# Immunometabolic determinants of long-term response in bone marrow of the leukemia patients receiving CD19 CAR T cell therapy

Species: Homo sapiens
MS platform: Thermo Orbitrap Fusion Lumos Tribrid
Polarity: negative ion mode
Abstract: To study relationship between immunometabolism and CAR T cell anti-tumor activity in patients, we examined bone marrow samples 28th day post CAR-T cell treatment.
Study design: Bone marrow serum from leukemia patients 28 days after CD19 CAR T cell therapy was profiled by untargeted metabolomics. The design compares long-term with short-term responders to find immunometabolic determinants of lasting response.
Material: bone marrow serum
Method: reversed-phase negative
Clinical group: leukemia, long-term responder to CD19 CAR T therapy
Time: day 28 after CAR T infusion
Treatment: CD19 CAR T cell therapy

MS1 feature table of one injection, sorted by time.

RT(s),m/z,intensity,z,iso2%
774,414.9840,6.6e5,-,-
774,641.0070,6.6e5,-,-
774,737.0288,6.3e5,-,-
774,571.0225,6.2e5,-,-
774,162.9824,6.1e5,-,-
774,564.9931,5.6e5,-,-
774,576.9937,5.1e5,-,-
774,544.9874,4.7e5,-,-
774,328.9859,4.5e5,-,-
774,687.0072,4.2e5,-,-
774,205.0093,3.9e5,-,-
774,236.9960,3.9e5,-,-
774,359.0148,3.7e5,-,-
775,581.0066,1.3e6,-,-
775,572.9991,1.3e6,-,-
775,369.1740,1.2e6,-,-
775,226.9947,1.1e6,-,-
775,368.9781,1.1e6,-,-
775,130.9925,1.1e6,-,-
775,194.9884,1.0e6,-,-
775,527.0150,1.0e6,-,-
775,665.0064,1.0e6,-,-
775,663.0105,1.0e6,-,-
775,218.9884,1.0e6,-,-
775,697.0123,9.3e5,-,-
775,677.0272,9.3e5,-,-
775,479.2840,9.3e5,-,-
775,673.0151,8.8e5,-,-
775,470.9894,8.7e5,-,-
775,250.9948,8.4e5,-,-
775,508.9866,8.2e5,-,-
775,579.0090,7.8e5,-,-
775,609.0003,7.5e5,-,-
775,452.9811,7.0e5,-,-
775,365.1402,6.9e5,-,-
775,687.0323,6.9e5,-,-
775,894.5482,6.7e5,-,-
775,574.9964,6.7e5,-,-
775,552.9927,6.6e5,-,-
775,605.0272,6.6e5,-,-
